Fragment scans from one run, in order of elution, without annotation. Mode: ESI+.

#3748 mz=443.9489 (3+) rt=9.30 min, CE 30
| m/z | rel. int. |
|---|---|
| 102.0675 | 24 |
| 103.0388 | 4 |
| 117.0910 | 5 |
| 124.0808 | 12 |
| 131.0703 | 5 |
| 133.0859 | 100 |
| 146.0938 | 8 |
| 155.0991 | 14 |
| 164.1046 | 4 |
| 177.1122 | 53 |
| 199.1254 | 24 |
| 199.6268 | 5 |
| 221.1386 | 32 |
| 221.6402 | 5 |
| 229.6517 | 6 |
| 243.1516 | 14 |
| 251.6644 | 5 |
| 265.1647 | 7 |
| 283.1750 | 6 |
| 547.3330 | 4 |
| 591.3611 | 4 |
| 635.3881 | 4 |

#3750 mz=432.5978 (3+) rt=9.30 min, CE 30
| m/z | rel. int. |
|---|---|
| 90.0632 | 4 |
| 102.0676 | 35 |
| 103.0391 | 4 |
| 111.0731 | 4 |
| 117.0911 | 3 |
| 124.0808 | 22 |
| 131.0701 | 6 |
| 133.0860 | 100 |
| 134.0899 | 3 |
| 146.0939 | 11 |
| 153.5995 | 4 |
| 155.0991 | 20 |
| 155.6011 | 4 |
| 164.1049 | 7 |
| 168.1068 | 4 |
| 175.0977 | 4 |
| 177.1123 | 52 |
| 177.6141 | 4 |
| 199.1255 | 16 |
| 221.1388 | 16 |
| 283.1750 | 7 |
| 327.2022 | 4 |

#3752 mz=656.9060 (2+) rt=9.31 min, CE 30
| m/z | rel. int. |
|---|---|
| 102.0676 | 13 |
| 103.0391 | 8 |
| 117.0912 | 9 |
| 124.0815 | 4 |
| 131.0702 | 8 |
| 133.0860 | 100 |
| 146.0943 | 4 |
| 155.0993 | 4 |
| 177.1124 | 39 |
| 199.1255 | 9 |
| 207.6385 | 7 |
| 221.1388 | 22 |
| 229.6521 | 11 |
| 243.1513 | 10 |
| 251.6654 | 7 |
| 265.1652 | 6 |
| 273.6773 | 4 |
| 283.1756 | 4 |
| 353.2167 | 4 |
| 456.2126 | 4 |
| 656.9075 | 4 |
| 1004.6212 | 4 |

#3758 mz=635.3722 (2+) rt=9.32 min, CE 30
| m/z | rel. int. |
|---|---|
| 89.0598 | 100 |
| 102.0677 | 5 |
| 103.0390 | 86 |
| 109.0572 | 5 |
| 117.0910 | 6 |
| 131.0703 | 13 |
| 133.0860 | 71 |
| 147.0652 | 13 |
| 175.0968 | 7 |
| 177.1122 | 25 |
| 191.0912 | 8 |
| 199.1255 | 5 |
| 221.1390 | 12 |
| 229.6522 | 8 |
| 235.1172 | 5 |
| 236.6414 | 5 |
| 258.6540 | 5 |
| 280.6674 | 5 |
| 617.8557 | 15 |
| 618.3547 | 10 |
| 626.8578 | 8 |
| 635.3759 | 35 |

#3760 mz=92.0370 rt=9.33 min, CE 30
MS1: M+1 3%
| m/z | rel. int. |
|---|---|
| 52.0188 | 100 |
| 60.0483 | 35 |
| 64.0041 | 34 |
| 89.0023 | 97 |

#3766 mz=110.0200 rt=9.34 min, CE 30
| m/z | rel. int. |
|---|---|
| 57.6186 | 18 |
| 67.9548 | 100 |
| 71.1045 | 20 |
| 97.4244 | 70 |
| 107.9576 | 16 |

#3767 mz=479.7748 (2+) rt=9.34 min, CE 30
| m/z | rel. int. |
|---|---|
| 68.6805 | 5 |
| 73.0289 | 100 |
| 73.0654 | 6 |
| 80.0549 | 4 |
| 87.0441 | 28 |
| 89.0598 | 85 |
| 97.4232 | 3 |
| 102.0674 | 4 |
| 103.0389 | 28 |
| 103.0753 | 3 |
| 117.0546 | 5 |
| 117.0910 | 4 |
| 131.0704 | 7 |
| 133.0858 | 46 |
| 175.0600 | 3 |
| 175.0966 | 3 |
| 177.1120 | 19 |
| 180.1018 | 4 |
| 199.1252 | 6 |
| 221.1383 | 12 |
| 235.1180 | 3 |
| 243.1521 | 5 |

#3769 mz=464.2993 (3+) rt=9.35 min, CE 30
| m/z | rel. int. |
|---|---|
| 97.4233 | 5 |
| 102.0675 | 16 |
| 103.0387 | 6 |
| 124.0807 | 12 |
| 131.0704 | 8 |
| 133.0859 | 100 |
| 146.0936 | 8 |
| 155.0989 | 14 |
| 164.1045 | 5 |
| 177.1121 | 48 |
| 177.6141 | 5 |
| 199.1252 | 23 |
| 221.1385 | 29 |
| 229.6514 | 7 |
| 243.1515 | 14 |
| 251.6644 | 8 |
| 265.1647 | 8 |
| 438.2727 | 5 |
| 438.6083 | 7 |
| 452.9488 | 9 |
| 547.3345 | 5 |
| 591.3617 | 5 |

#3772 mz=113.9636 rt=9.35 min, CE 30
| m/z | rel. int. |
|---|---|
| 50.4367 | 22 |
| 52.6672 | 22 |
| 52.7776 | 21 |
| 57.4142 | 19 |
| 60.2828 | 19 |
| 64.0056 | 19 |
| 68.1786 | 100 |
| 68.1826 | 40 |
| 71.0683 | 19 |
| 91.0329 | 25 |
| 97.4221 | 48 |
| 97.4278 | 42 |
| 105.6180 | 20 |
| 111.7757 | 21 |

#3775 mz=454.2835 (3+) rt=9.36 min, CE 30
| m/z | rel. int. |
|---|---|
| 102.0675 | 16 |
| 103.0389 | 61 |
| 109.0572 | 9 |
| 124.0806 | 11 |
| 129.0548 | 8 |
| 131.0702 | 14 |
| 133.0858 | 100 |
| 134.0898 | 7 |
| 147.0652 | 14 |
| 155.0987 | 10 |
| 175.0964 | 13 |
| 177.1121 | 51 |
| 191.0918 | 8 |
| 199.1256 | 12 |
| 221.1386 | 24 |
| 221.6404 | 6 |
| 243.1509 | 8 |
| 265.1647 | 8 |
| 436.9299 | 20 |
| 437.2625 | 12 |
| 437.5999 | 6 |
| 442.9386 | 6 |

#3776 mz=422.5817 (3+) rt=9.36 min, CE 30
| m/z | rel. int. |
|---|---|
| 89.0598 | 100 |
| 102.0676 | 30 |
| 103.0389 | 44 |
| 103.0755 | 6 |
| 109.0573 | 5 |
| 124.0807 | 18 |
| 129.0548 | 7 |
| 131.0702 | 13 |
| 133.0859 | 94 |
| 134.0891 | 5 |
| 146.0938 | 12 |
| 155.0991 | 16 |
| 164.1045 | 5 |
| 168.1068 | 5 |
| 175.0970 | 6 |
| 177.1122 | 41 |
| 199.1254 | 13 |
| 206.1153 | 4 |
| 221.1384 | 14 |
| 283.1751 | 5 |
| 296.1477 | 7 |
| 297.1507 | 9 |

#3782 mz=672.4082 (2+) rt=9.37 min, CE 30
| m/z | rel. int. |
|---|---|
| 102.0674 | 12 |
| 103.0389 | 90 |
| 117.0910 | 8 |
| 129.0546 | 8 |
| 131.0702 | 18 |
| 133.0858 | 100 |
| 147.0651 | 22 |
| 175.0965 | 8 |
| 177.1120 | 37 |
| 191.0918 | 13 |
| 199.1253 | 7 |
| 221.1383 | 15 |
| 229.6516 | 12 |
| 243.1522 | 9 |
| 251.6649 | 14 |
| 273.6773 | 10 |
| 654.8900 | 38 |
| 655.3918 | 21 |
| 655.8916 | 7 |
| 663.8956 | 20 |
| 664.3955 | 10 |
| 672.4091 | 76 |

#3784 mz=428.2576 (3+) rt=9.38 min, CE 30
| m/z | rel. int. |
|---|---|
| 89.0598 | 100 |
| 102.0675 | 21 |
| 103.0390 | 65 |
| 103.0752 | 8 |
| 117.0910 | 6 |
| 124.0805 | 15 |
| 131.0700 | 12 |
| 133.0859 | 99 |
| 134.0889 | 6 |
| 146.0937 | 12 |
| 147.0654 | 5 |
| 155.0991 | 14 |
| 164.1044 | 5 |
| 175.0965 | 7 |
| 177.1122 | 51 |
| 191.0914 | 6 |
| 199.1254 | 19 |
| 221.1388 | 19 |
| 235.1178 | 6 |
| 243.1508 | 9 |
| 265.1642 | 6 |
| 283.1753 | 6 |

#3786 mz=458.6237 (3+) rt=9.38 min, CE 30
| m/z | rel. int. |
|---|---|
| 102.0676 | 19 |
| 117.0911 | 5 |
| 124.0807 | 13 |
| 131.0704 | 6 |
| 133.0860 | 100 |
| 134.0894 | 6 |
| 146.0939 | 7 |
| 155.0992 | 14 |
| 164.1046 | 4 |
| 175.0966 | 4 |
| 177.1123 | 52 |
| 177.6141 | 4 |
| 199.1254 | 23 |
| 199.6271 | 5 |
| 207.6387 | 4 |
| 221.1388 | 29 |
| 221.6405 | 6 |
| 229.6521 | 8 |
| 243.1519 | 15 |
| 251.6646 | 4 |
| 265.1652 | 9 |
| 283.1749 | 6 |

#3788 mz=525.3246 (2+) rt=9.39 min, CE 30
| m/z | rel. int. |
|---|---|
| 73.0289 | 100 |
| 80.0548 | 11 |
| 87.0442 | 16 |
| 89.0598 | 87 |
| 102.0675 | 10 |
| 124.0806 | 6 |
| 133.0860 | 51 |
| 177.1122 | 20 |
| 199.1256 | 5 |
| 205.1072 | 7 |
| 207.6392 | 5 |
| 221.1388 | 11 |
| 229.6517 | 7 |
| 243.1519 | 6 |
| 251.6653 | 5 |
| 265.1648 | 4 |
| 273.6773 | 5 |
| 494.3022 | 7 |
| 502.8148 | 13 |
| 503.3163 | 6 |
| 516.8145 | 7 |
| 525.3283 | 6 |

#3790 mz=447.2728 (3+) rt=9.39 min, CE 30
| m/z | rel. int. |
|---|---|
| 102.0676 | 28 |
| 102.5693 | 3 |
| 103.0392 | 3 |
| 117.0911 | 4 |
| 124.0808 | 17 |
| 131.0702 | 5 |
| 133.0860 | 100 |
| 134.0892 | 4 |
| 146.0938 | 10 |
| 155.0992 | 19 |
| 155.6008 | 3 |
| 164.1046 | 8 |
| 168.1069 | 4 |
| 175.0968 | 4 |
| 177.1123 | 49 |
| 177.6145 | 3 |
| 199.1254 | 16 |
| 199.6271 | 4 |
| 221.1386 | 17 |
| 239.1492 | 3 |
| 243.1515 | 4 |
| 283.1755 | 6 |

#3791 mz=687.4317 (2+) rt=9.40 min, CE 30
| m/z | rel. int. |
|---|---|
| 102.0676 | 12 |
| 117.0910 | 7 |
| 124.0808 | 7 |
| 131.0704 | 7 |
| 133.0860 | 100 |
| 177.1123 | 40 |
| 199.1253 | 7 |
| 207.6388 | 6 |
| 221.1387 | 17 |
| 229.6521 | 12 |
| 243.1516 | 7 |
| 251.6649 | 11 |
| 265.1649 | 6 |
| 273.6781 | 10 |
| 283.1751 | 5 |
| 295.6911 | 5 |
| 670.4060 | 8 |
| 678.9197 | 47 |
| 679.4213 | 24 |
| 679.9238 | 7 |
| 687.4327 | 56 |
| 1048.6488 | 5 |

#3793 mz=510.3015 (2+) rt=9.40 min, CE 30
| m/z | rel. int. |
|---|---|
| 73.0289 | 100 |
| 80.0549 | 5 |
| 87.0442 | 34 |
| 89.0598 | 60 |
| 97.4231 | 4 |
| 103.0391 | 36 |
| 103.0755 | 4 |
| 109.0573 | 4 |
| 117.0548 | 4 |
| 131.0702 | 6 |
| 133.0860 | 32 |
| 147.0655 | 8 |
| 177.1122 | 11 |
| 191.0915 | 5 |
| 205.1074 | 7 |
| 221.1389 | 4 |
| 243.6498 | 4 |
| 265.6624 | 6 |
| 487.7913 | 7 |
| 492.7840 | 13 |
| 493.2846 | 4 |
| 510.3023 | 21 |

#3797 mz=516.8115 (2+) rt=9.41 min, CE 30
| m/z | rel. int. |
|---|---|
| 73.0289 | 100 |
| 73.0652 | 4 |
| 80.0547 | 8 |
| 87.0442 | 17 |
| 89.0597 | 84 |
| 102.0676 | 6 |
| 117.0545 | 5 |
| 117.0909 | 4 |
| 124.0807 | 4 |
| 131.0700 | 4 |
| 133.0858 | 49 |
| 134.0892 | 3 |
| 155.0988 | 3 |
| 177.1122 | 22 |
| 199.1252 | 10 |
| 205.1076 | 7 |
| 207.6382 | 3 |
| 221.1386 | 15 |
| 229.6512 | 4 |
| 243.1516 | 7 |
| 251.6646 | 3 |
| 494.3038 | 3 |

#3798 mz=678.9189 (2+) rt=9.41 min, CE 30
| m/z | rel. int. |
|---|---|
| 102.0675 | 9 |
| 103.0389 | 5 |
| 117.0910 | 8 |
| 124.0805 | 5 |
| 131.0701 | 8 |
| 133.0859 | 100 |
| 155.0992 | 5 |
| 175.0964 | 6 |
| 177.1121 | 39 |
| 199.1254 | 12 |
| 207.6388 | 8 |
| 221.1386 | 23 |
| 229.6519 | 11 |
| 243.1515 | 11 |
| 251.6647 | 10 |
| 265.1646 | 6 |
| 273.6778 | 5 |
| 283.1747 | 5 |
| 327.2018 | 4 |
| 678.9240 | 4 |
| 1004.6195 | 4 |
| 1048.6493 | 4 |

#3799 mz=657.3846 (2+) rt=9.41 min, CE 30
| m/z | rel. int. |
|---|---|
| 102.0676 | 7 |
| 103.0389 | 100 |
| 103.0753 | 6 |
| 109.0571 | 9 |
| 117.0911 | 6 |
| 129.0544 | 6 |
| 131.0703 | 16 |
| 133.0859 | 84 |
| 147.0651 | 18 |
| 175.0967 | 6 |
| 177.1121 | 33 |
| 191.0913 | 11 |
| 221.1387 | 14 |
| 229.6517 | 8 |
| 235.1181 | 8 |
| 258.6551 | 5 |
| 456.2104 | 6 |
| 639.3082 | 9 |
| 639.8668 | 21 |
| 640.3759 | 9 |
| 648.8719 | 14 |
| 649.3719 | 6 |

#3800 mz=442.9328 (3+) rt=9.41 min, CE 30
| m/z | rel. int. |
|---|---|
| 102.0676 | 18 |
| 103.0389 | 50 |
| 109.0573 | 7 |
| 117.0907 | 5 |
| 124.0806 | 16 |
| 129.0547 | 6 |
| 131.0702 | 13 |
| 133.0859 | 100 |
| 134.0888 | 6 |
| 146.0935 | 7 |
| 147.0653 | 5 |
| 155.0989 | 10 |
| 164.1044 | 7 |
| 175.0964 | 5 |
| 177.1120 | 50 |
| 199.1254 | 16 |
| 206.1150 | 5 |
| 221.1385 | 24 |
| 228.1282 | 5 |
| 243.1520 | 7 |
| 265.1639 | 6 |
| 283.1766 | 6 |

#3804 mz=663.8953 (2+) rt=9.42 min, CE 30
| m/z | rel. int. |
|---|---|
| 102.0676 | 9 |
| 103.0390 | 84 |
| 103.0757 | 4 |
| 117.0910 | 10 |
| 124.0809 | 6 |
| 129.0547 | 4 |
| 131.0703 | 14 |
| 133.0860 | 100 |
| 134.0894 | 4 |
| 147.0654 | 10 |
| 175.0966 | 7 |
| 177.1122 | 39 |
| 191.0914 | 9 |
| 199.1253 | 7 |
| 207.6384 | 7 |
| 221.1386 | 20 |
| 229.6526 | 10 |
| 235.1172 | 7 |
| 236.6412 | 5 |
| 243.1519 | 7 |
| 251.6645 | 8 |
| 258.6546 | 5 |

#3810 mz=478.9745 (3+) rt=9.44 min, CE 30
| m/z | rel. int. |
|---|---|
| 102.0676 | 18 |
| 103.0390 | 6 |
| 117.0910 | 5 |
| 124.0807 | 13 |
| 131.0703 | 6 |
| 133.0860 | 100 |
| 134.0894 | 6 |
| 146.0937 | 7 |
| 155.0991 | 10 |
| 177.1123 | 45 |
| 199.1253 | 18 |
| 207.6393 | 6 |
| 221.1386 | 30 |
| 229.6519 | 10 |
| 243.1517 | 14 |
| 251.6650 | 10 |
| 265.1650 | 8 |
| 273.6779 | 5 |
| 283.1765 | 5 |
| 452.9493 | 6 |
| 467.6232 | 10 |
| 467.9573 | 10 |

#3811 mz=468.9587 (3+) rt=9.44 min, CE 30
| m/z | rel. int. |
|---|---|
| 102.0675 | 4 |
| 103.0389 | 15 |
| 109.0574 | 3 |
| 124.0808 | 3 |
| 129.0545 | 2 |
| 131.0703 | 5 |
| 133.0859 | 25 |
| 147.0652 | 3 |
| 175.0969 | 3 |
| 177.1122 | 12 |
| 191.0910 | 2 |
| 199.1255 | 4 |
| 221.1388 | 5 |
| 243.1513 | 3 |
| 271.1443 | 4 |
| 285.1598 | 14 |
| 343.1654 | 29 |
| 344.1729 | 100 |
| 345.1779 | 13 |
| 451.6046 | 4 |
| 451.9397 | 4 |
| 457.6123 | 3 |

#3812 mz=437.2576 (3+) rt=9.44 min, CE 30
| m/z | rel. int. |
|---|---|
| 102.0676 | 31 |
| 103.0390 | 51 |
| 103.0756 | 5 |
| 109.0571 | 7 |
| 117.0910 | 9 |
| 124.0807 | 21 |
| 129.0546 | 5 |
| 131.0702 | 14 |
| 133.0859 | 100 |
| 134.0892 | 5 |
| 146.0937 | 11 |
| 153.0831 | 5 |
| 155.0989 | 14 |
| 162.0888 | 4 |
| 164.1044 | 5 |
| 168.1065 | 6 |
| 175.0966 | 8 |
| 177.1120 | 43 |
| 199.1252 | 18 |
| 221.1386 | 18 |
| 243.1516 | 5 |
| 283.1761 | 6 |

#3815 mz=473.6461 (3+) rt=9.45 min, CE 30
| m/z | rel. int. |
|---|---|
| 102.0676 | 16 |
| 103.0390 | 6 |
| 124.0807 | 12 |
| 131.0703 | 6 |
| 133.0860 | 100 |
| 134.0890 | 6 |
| 146.0939 | 4 |
| 155.0992 | 12 |
| 175.0967 | 4 |
| 177.1123 | 46 |
| 199.1255 | 19 |
| 199.6271 | 4 |
| 221.1388 | 25 |
| 221.6402 | 5 |
| 229.6522 | 6 |
| 243.1519 | 11 |
| 251.6655 | 5 |
| 265.1650 | 7 |
| 283.1760 | 6 |
| 678.9215 | 5 |
| 679.4142 | 4 |
| 687.4350 | 5 |

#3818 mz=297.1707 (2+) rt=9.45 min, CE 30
| m/z | rel. int. |
|---|---|
| 55.0549 | 35 |
| 59.0497 | 10 |
| 83.0857 | 83 |
| 87.0442 | 4 |
| 103.4954 | 3 |
| 110.0600 | 6 |
| 124.0758 | 26 |
| 125.0839 | 27 |
| 126.0915 | 100 |
| 164.0706 | 7 |
| 194.5659 | 4 |
| 238.5864 | 4 |
| 271.1430 | 6 |
| 285.1614 | 20 |
| 299.0616 | 10 |
| 343.1654 | 30 |
| 344.1729 | 88 |
| 345.1742 | 20 |
| 456.2551 | 5 |
| 468.2513 | 23 |
| 470.2596 | 5 |

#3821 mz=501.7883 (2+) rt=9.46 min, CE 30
| m/z | rel. int. |
|---|---|
| 73.0289 | 100 |
| 73.0653 | 6 |
| 80.0547 | 8 |
| 87.0442 | 49 |
| 89.0598 | 93 |
| 97.4249 | 7 |
| 102.0678 | 5 |
| 103.0390 | 26 |
| 103.0754 | 4 |
| 117.0544 | 6 |
| 117.0911 | 4 |
| 124.0810 | 4 |
| 131.0704 | 10 |
| 133.0859 | 55 |
| 147.0654 | 3 |
| 177.1124 | 21 |
| 199.1252 | 6 |
| 205.1075 | 4 |
| 221.1390 | 12 |
| 221.6407 | 3 |
| 229.6519 | 4 |
| 243.1523 | 4 |

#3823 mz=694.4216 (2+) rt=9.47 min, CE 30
| m/z | rel. int. |
|---|---|
| 102.0676 | 9 |
| 103.0390 | 92 |
| 117.0911 | 10 |
| 131.0704 | 15 |
| 133.0860 | 100 |
| 147.0654 | 25 |
| 175.0964 | 9 |
| 177.1122 | 36 |
| 191.0916 | 14 |
| 199.1255 | 7 |
| 221.1389 | 18 |
| 229.6520 | 12 |
| 243.1527 | 9 |
| 251.6649 | 14 |
| 273.6775 | 7 |
| 280.6682 | 6 |
| 676.9044 | 43 |
| 677.4049 | 22 |
| 677.9058 | 7 |
| 685.9093 | 20 |
| 686.4095 | 8 |
| 694.4230 | 92 |

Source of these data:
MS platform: Thermo Scientific Q Exactive Plus
Repository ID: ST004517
